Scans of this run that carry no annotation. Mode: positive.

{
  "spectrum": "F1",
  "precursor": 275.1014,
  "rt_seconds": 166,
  "mzs": [84.9559, 118.0617, 129.0671, 156.0781, 157.0802, 159.0900, 168.0781, 183.0908, 184.0738, 185.0797, 188.0671, 194.0545, 202.0843, 240.0625],
  "intensities": [6, 13, 7, 48, 7, 11, 9, 6, 100, 10, 7, 6, 35, 9]
}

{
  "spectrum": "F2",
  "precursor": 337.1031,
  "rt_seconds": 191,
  "mzs": [114.0643, 119.0847, 120.0794, 140.0430, 166.0480, 218.1646, 244.1427, 246.1572, 274.1508, 302.1494, 303.1518, 320.1578, 321.1616, 337.1035],
  "intensities": [40, 7, 7, 15, 9, 29, 6, 32, 22, 100, 13, 79, 15, 37]
}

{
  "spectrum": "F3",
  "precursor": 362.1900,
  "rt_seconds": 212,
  "mzs": [209.0469, 362.1899],
  "intensities": [29, 100]
}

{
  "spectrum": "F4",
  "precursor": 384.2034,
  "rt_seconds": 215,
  "mzs": [227.0595, 384.2019],
  "intensities": [7, 100]
}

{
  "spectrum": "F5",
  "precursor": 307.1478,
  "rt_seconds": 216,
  "mzs": [98.9746, 107.0472, 137.0439, 147.0750, 158.9914, 181.0450, 189.0230, 289.1403, 305.1330, 307.1487],
  "intensities": [11, 17, 7, 5, 9, 6, 6, 10, 7, 100]
}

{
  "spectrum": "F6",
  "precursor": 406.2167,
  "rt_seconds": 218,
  "mzs": [233.0714, 389.2045, 403.7070, 406.2156],
  "intensities": [6, 5, 6, 100]
}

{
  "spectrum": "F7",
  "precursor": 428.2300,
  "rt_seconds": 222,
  "mzs": [232.0670, 277.0985, 426.2199, 428.2292],
  "intensities": [10, 5, 5, 100]
}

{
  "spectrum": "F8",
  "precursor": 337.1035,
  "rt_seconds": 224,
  "mzs": [105.0320, 130.0633, 145.0168, 147.9803, 149.0572, 160.9886, 161.9936, 178.9998, 197.0113, 215.0195, 230.0684, 249.0430, 267.0516, 285.0612],
  "intensities": [32, 20, 21, 11, 12, 100, 15, 47, 21, 11, 76, 56, 35, 12]
}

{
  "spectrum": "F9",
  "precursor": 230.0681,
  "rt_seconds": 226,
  "mzs": [100.9898, 105.0317, 106.0363, 116.9991, 145.0149, 147.9818, 149.0578, 160.9888, 161.9927, 165.9912, 178.9996, 180.0038, 197.0094, 215.0224],
  "intensities": [6, 72, 6, 8, 10, 16, 33, 100, 7, 7, 51, 6, 20, 6]
}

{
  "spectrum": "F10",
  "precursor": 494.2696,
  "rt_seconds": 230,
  "mzs": [133.0857, 177.1082, 181.0523, 218.0976, 491.2653, 491.7636, 494.2688],
  "intensities": [2, 1, 1, 1, 5, 3, 100]
}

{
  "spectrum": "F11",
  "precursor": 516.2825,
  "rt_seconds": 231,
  "mzs": [89.0588, 133.0842, 142.0593, 144.0760, 305.1349, 513.2682, 513.7729, 514.2739, 516.2818],
  "intensities": [2, 1, 1, 1, 2, 1, 1, 1, 100]
}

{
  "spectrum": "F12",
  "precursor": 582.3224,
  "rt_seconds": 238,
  "mzs": [133.0868, 144.0761, 579.3253, 579.8203, 580.3130, 582.3212],
  "intensities": [1, 1, 1, 1, 1, 100]
}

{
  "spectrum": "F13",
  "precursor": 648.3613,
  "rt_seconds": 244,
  "mzs": [133.0827, 337.1024, 338.1017, 365.1405, 645.3549, 648.3604],
  "intensities": [6, 30, 6, 4, 5, 100]
}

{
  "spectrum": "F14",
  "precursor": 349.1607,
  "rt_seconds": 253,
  "mzs": [171.0818, 333.2041, 349.1620],
  "intensities": [6, 14, 100]
}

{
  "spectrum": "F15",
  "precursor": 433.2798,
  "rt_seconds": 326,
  "mzs": [127.1084, 137.0443, 138.0445, 415.2635, 431.2477],
  "intensities": [4, 100, 7, 6, 6]
}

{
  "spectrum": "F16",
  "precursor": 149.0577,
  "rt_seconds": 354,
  "mzs": [77.0371, 95.0476, 105.0318, 106.0355, 149.0577],
  "intensities": [29, 3, 100, 7, 17]
}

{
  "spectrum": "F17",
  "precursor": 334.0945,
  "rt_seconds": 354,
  "mzs": [77.0377, 105.0318, 106.0355, 149.0576, 150.0606, 160.9891, 161.9928, 178.9994, 197.0104, 215.0213, 249.0410, 267.0520],
  "intensities": [3, 82, 6, 100, 10, 59, 5, 29, 13, 3, 7, 4]
}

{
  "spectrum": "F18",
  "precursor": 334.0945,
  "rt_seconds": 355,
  "mzs": [77.0371, 105.0319, 106.0350, 149.0576, 150.0614, 160.9890, 161.9924, 178.9996, 180.0035, 197.0102, 215.0197, 249.0418, 267.0523, 327.0527],
  "intensities": [3, 79, 6, 100, 10, 63, 5, 30, 2, 12, 3, 8, 4, 2]
}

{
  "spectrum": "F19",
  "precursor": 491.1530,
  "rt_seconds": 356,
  "mzs": [105.0317, 149.0579, 150.0612, 160.9890, 178.9998, 184.0715, 197.0107, 249.0416, 267.0519, 334.0943, 335.0968, 371.0794, 475.1060, 476.1086],
  "intensities": [69, 100, 10, 25, 12, 8, 6, 15, 9, 95, 9, 24, 62, 19]
}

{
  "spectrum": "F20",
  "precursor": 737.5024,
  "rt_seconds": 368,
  "mzs": [644.0130, 737.5026],
  "intensities": [4, 100]
}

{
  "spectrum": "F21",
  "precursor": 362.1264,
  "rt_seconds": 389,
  "mzs": [105.0319, 106.0338, 160.9888, 163.0732, 179.0041],
  "intensities": [100, 8, 25, 41, 8]
}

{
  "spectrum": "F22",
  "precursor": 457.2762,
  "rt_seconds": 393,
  "mzs": [454.1928, 457.2781],
  "intensities": [14, 100]
}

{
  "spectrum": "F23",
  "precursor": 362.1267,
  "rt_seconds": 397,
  "mzs": [105.0319, 106.0357, 160.9897, 161.9915, 163.0739, 164.0775, 179.0003, 197.0107, 243.0982],
  "intensities": [100, 10, 35, 3, 52, 8, 17, 6, 14]
}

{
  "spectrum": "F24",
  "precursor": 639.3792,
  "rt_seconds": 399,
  "mzs": [133.0840, 144.0750, 165.0903, 177.1109, 247.2042, 343.2245, 365.1362, 366.1438, 407.2053, 451.2341, 636.4425, 637.3698, 637.7083, 639.3758],
  "intensities": [3, 2, 1, 3, 3, 2, 3, 2, 2, 2, 2, 6, 5, 100]
}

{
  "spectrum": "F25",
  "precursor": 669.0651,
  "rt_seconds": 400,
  "mzs": [89.0578, 133.0860, 163.0744, 177.1134, 365.1351, 371.1673, 451.2289, 625.0267, 666.4258, 666.7201, 666.9210, 667.0549, 667.3873, 669.0617],
  "intensities": [3, 4, 3, 3, 5, 3, 3, 3, 3, 8, 4, 5, 4, 100]
}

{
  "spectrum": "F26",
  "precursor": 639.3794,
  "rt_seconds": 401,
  "mzs": [89.0588, 121.0640, 124.0796, 133.0860, 144.0747, 163.0744, 177.1111, 291.2326, 365.1409, 407.2067, 636.4404, 637.3714, 637.7032, 639.3777],
  "intensities": [4, 1, 2, 3, 2, 1, 2, 1, 2, 1, 2, 6, 6, 100]
}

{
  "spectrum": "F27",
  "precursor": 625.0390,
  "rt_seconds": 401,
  "mzs": [393.9725, 455.9870, 475.9943, 477.9915, 540.0082, 558.0199, 622.0317, 623.0342, 625.0350],
  "intensities": [2, 2, 3, 4, 11, 3, 100, 20, 23]
}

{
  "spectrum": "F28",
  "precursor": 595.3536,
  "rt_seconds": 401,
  "mzs": [89.0579, 121.0631, 133.0852, 165.0898, 177.1118, 247.2030, 365.1410, 407.2084, 451.2299, 495.2544, 592.4103, 593.3425, 593.6796, 595.3506],
  "intensities": [2, 2, 5, 1, 2, 1, 1, 2, 1, 1, 2, 10, 10, 100]
}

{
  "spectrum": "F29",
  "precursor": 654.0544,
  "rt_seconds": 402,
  "mzs": [133.0832, 247.2052, 335.1664, 365.1354, 407.2047, 451.2330, 610.0366, 610.3604, 610.6966, 650.4677, 651.4578, 652.0558, 652.3759, 654.0537],
  "intensities": [4, 4, 3, 4, 3, 3, 7, 10, 5, 6, 5, 7, 7, 100]
}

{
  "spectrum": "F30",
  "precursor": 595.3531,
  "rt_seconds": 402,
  "mzs": [89.0574, 102.0660, 121.0633, 133.0833, 144.0768, 177.1130, 291.2352, 407.2081, 451.2316, 551.3172, 551.6597, 593.3482, 593.6794, 595.3513],
  "intensities": [1, 1, 1, 1, 1, 2, 1, 1, 1, 2, 3, 9, 5, 100]
}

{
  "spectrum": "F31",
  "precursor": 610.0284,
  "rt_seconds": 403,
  "mzs": [89.0587, 133.0849, 177.1137, 407.2042, 451.2387, 512.6178, 566.0001, 566.3336, 567.0032, 606.4309, 607.4367, 608.0251, 608.3584, 610.0273],
  "intensities": [2, 4, 3, 2, 2, 2, 6, 8, 3, 6, 5, 6, 7, 100]
}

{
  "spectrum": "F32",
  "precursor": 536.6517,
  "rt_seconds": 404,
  "mzs": [89.0588, 121.0646, 133.0845, 177.1113, 233.0706, 247.2077, 407.2075, 451.2317, 507.2809, 534.3428, 534.6447, 534.8431, 534.9789, 536.6501],
  "intensities": [5, 3, 5, 2, 3, 3, 3, 2, 2, 8, 16, 6, 13, 100]
}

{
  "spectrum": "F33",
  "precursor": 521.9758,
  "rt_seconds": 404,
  "mzs": [89.0590, 121.0642, 133.0844, 233.0698, 271.1525, 331.1745, 375.2021, 407.2068, 451.2389, 463.2572, 507.2770, 519.9688, 520.3038, 521.9736],
  "intensities": [3, 4, 4, 3, 2, 2, 2, 2, 2, 2, 2, 19, 15, 100]
}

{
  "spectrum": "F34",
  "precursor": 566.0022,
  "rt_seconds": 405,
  "mzs": [89.0551, 133.0845, 165.0939, 177.1107, 233.0702, 451.2364, 522.3120, 534.3428, 562.4042, 563.3612, 563.4134, 563.9936, 564.3320, 566.0014],
  "intensities": [2, 4, 2, 2, 3, 3, 2, 2, 6, 2, 6, 11, 10, 100]
}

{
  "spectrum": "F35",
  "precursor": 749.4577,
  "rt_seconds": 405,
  "mzs": [89.0590, 121.0646, 133.0853, 177.1122, 247.2063, 291.2321, 746.4464, 746.9495, 749.4551],
  "intensities": [1, 1, 2, 1, 1, 1, 1, 1, 100]
}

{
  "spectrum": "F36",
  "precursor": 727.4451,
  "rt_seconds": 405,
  "mzs": [89.0591, 121.0647, 133.0850, 177.1124, 247.2067, 291.2328, 724.4310, 724.9367, 725.4402, 727.4430],
  "intensities": [1, 1, 2, 1, 1, 1, 1, 1, 1, 100]
}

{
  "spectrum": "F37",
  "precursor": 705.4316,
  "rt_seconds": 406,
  "mzs": [89.0587, 121.0634, 124.0804, 133.0856, 177.1117, 247.2060, 291.2344, 702.4199, 702.9257, 705.4296],
  "intensities": [1, 1, 1, 2, 1, 1, 1, 1, 1, 100]
}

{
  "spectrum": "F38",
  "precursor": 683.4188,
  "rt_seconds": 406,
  "mzs": [89.0587, 102.0665, 121.0649, 133.0849, 177.1124, 247.2066, 291.2339, 640.3604, 680.4094, 680.9089, 683.4166],
  "intensities": [1, 1, 1, 2, 1, 1, 1, 1, 1, 1, 100]
}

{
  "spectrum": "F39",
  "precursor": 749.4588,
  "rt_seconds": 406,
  "mzs": [89.0593, 102.0687, 133.0851, 247.2077, 291.2352, 683.4166, 683.9147, 684.4151, 691.3942, 705.9345, 746.4482, 746.9535, 747.4459, 749.4562],
  "intensities": [1, 1, 2, 1, 1, 3, 2, 1, 1, 1, 1, 1, 1, 100]
}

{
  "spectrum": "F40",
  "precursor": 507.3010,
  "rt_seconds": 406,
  "mzs": [121.0639, 131.0494, 133.0859, 145.0151, 189.0468, 196.0855, 233.0710, 234.0735, 277.0930, 297.1106, 319.1959, 419.2296, 505.2939, 507.3003],
  "intensities": [6, 5, 7, 5, 5, 3, 5, 3, 4, 4, 3, 3, 26, 100]
}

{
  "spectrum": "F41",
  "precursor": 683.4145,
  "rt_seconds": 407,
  "mzs": [89.0584, 133.0846, 177.1114, 247.2042, 291.2348, 680.4048, 680.9030, 683.4130],
  "intensities": [1, 1, 1, 1, 1, 1, 1, 100]
}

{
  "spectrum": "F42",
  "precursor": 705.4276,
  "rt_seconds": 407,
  "mzs": [89.0591, 121.0646, 133.0853, 177.1126, 247.2052, 291.2342, 365.1360, 639.3882, 647.3679, 702.4160, 702.9266, 703.4159, 705.4263],
  "intensities": [1, 1, 1, 1, 1, 1, 1, 1, 1, 1, 1, 1, 100]
}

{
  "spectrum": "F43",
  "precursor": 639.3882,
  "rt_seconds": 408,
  "mzs": [89.0592, 102.0661, 133.0851, 155.0985, 177.1116, 247.2057, 291.2327, 596.3305, 636.3763, 636.8795, 637.3806, 639.3862],
  "intensities": [1, 1, 2, 1, 1, 1, 1, 1, 2, 1, 1, 100]
}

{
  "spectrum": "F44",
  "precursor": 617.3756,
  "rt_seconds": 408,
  "mzs": [89.0589, 121.0644, 133.0850, 331.9571, 393.9718, 455.9876, 475.9938, 477.9912, 540.0090, 558.0219, 574.3165, 614.3615, 614.8672, 617.3729],
  "intensities": [1, 1, 1, 1, 1, 1, 1, 2, 6, 2, 1, 2, 1, 100]
}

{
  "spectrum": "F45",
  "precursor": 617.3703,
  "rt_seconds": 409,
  "mzs": [89.0575, 133.0840, 337.1040, 393.9698, 413.9775, 415.9709, 455.9832, 475.9906, 477.9898, 540.0053, 558.0173, 614.3594, 614.8655, 617.3691],
  "intensities": [1, 1, 1, 2, 2, 1, 2, 2, 4, 9, 3, 2, 1, 100]
}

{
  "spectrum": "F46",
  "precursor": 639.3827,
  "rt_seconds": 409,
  "mzs": [89.0581, 121.0622, 133.0840, 177.1099, 247.2051, 365.1325, 636.3797, 636.8790, 637.3688, 639.3824],
  "intensities": [1, 1, 1, 1, 1, 1, 1, 1, 1, 100]
}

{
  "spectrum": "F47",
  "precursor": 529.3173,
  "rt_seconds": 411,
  "mzs": [121.0639, 133.0843, 247.2045, 271.1505, 287.1435, 301.1357, 341.3030, 342.3120, 466.2513, 486.2640, 526.3098, 526.8091, 527.3185, 529.3156],
  "intensities": [1, 2, 1, 1, 1, 1, 2, 1, 2, 1, 3, 3, 1, 100]
}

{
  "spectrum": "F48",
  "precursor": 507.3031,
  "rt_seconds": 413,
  "mzs": [121.0632, 153.1287, 504.2924, 504.7931, 505.3011, 507.3021],
  "intensities": [5, 3, 5, 4, 3, 100]
}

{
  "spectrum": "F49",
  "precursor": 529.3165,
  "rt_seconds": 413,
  "mzs": [91.0519, 145.0175, 155.0078, 341.3047, 451.2395, 526.6384, 526.8051, 526.9740, 527.3192, 529.3166],
  "intensities": [2, 2, 2, 8, 2, 7, 2, 4, 6, 100]
}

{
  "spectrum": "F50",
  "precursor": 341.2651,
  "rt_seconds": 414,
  "mzs": [105.0321, 163.0755, 339.2195, 341.2645],
  "intensities": [10, 5, 3, 100]
}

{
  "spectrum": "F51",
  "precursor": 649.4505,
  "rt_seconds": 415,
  "mzs": [337.1018, 617.3596, 617.8652, 646.3854, 646.8720, 647.3816, 649.4497],
  "intensities": [2, 1, 1, 1, 1, 1, 100]
}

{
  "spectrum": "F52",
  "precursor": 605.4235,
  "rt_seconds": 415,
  "mzs": [133.0832, 573.3447, 603.3485, 605.4239],
  "intensities": [1, 1, 1, 100]
}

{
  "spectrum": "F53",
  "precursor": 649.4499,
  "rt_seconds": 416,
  "mzs": [133.0837, 337.1061, 353.1971, 385.1762, 617.8774, 629.3640, 629.7108, 646.3888, 646.8867, 647.3950, 649.4500],
  "intensities": [1, 3, 1, 1, 1, 1, 1, 5, 3, 2, 100]
}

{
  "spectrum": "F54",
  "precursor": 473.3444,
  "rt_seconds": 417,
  "mzs": [472.2984, 472.8026, 473.2434, 473.3440],
  "intensities": [1, 1, 1, 100]
}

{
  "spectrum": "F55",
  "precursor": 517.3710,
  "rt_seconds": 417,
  "mzs": [133.0840, 385.1762, 517.3708],
  "intensities": [1, 1, 100]
}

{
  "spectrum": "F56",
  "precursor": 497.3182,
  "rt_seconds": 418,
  "mzs": [89.0579, 133.0841, 379.1608, 385.1773, 397.1711, 415.1789, 433.1978, 494.3036, 494.8098, 495.2721, 495.3091, 497.3179],
  "intensities": [3, 2, 1, 1, 1, 2, 1, 2, 2, 1, 3, 100]
}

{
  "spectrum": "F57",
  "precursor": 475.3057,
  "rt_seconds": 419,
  "mzs": [473.3443, 475.3059],
  "intensities": [100, 47]
}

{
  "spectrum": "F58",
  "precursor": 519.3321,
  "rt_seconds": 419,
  "mzs": [516.3203, 517.3701, 519.3325],
  "intensities": [2, 95, 100]
}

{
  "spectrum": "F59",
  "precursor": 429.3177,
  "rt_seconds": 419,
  "mzs": [89.0562, 107.0844, 233.0656, 429.3172],
  "intensities": [2, 1, 1, 100]
}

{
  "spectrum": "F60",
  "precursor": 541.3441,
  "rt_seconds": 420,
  "mzs": [89.0591, 133.0823, 177.1108, 379.1571, 483.2828, 538.3368, 538.8409, 539.3417, 539.8380, 541.3445],
  "intensities": [1, 1, 1, 1, 1, 2, 1, 2, 1, 100]
}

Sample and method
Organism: Homo sapiens
Acquired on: maXis
Preparation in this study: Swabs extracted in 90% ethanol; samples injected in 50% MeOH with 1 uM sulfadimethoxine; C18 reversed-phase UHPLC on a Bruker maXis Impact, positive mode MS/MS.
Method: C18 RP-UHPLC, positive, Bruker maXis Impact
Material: vaginal swab
Treatment: after probiotic supplement
Clinical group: pregnant
Dataset: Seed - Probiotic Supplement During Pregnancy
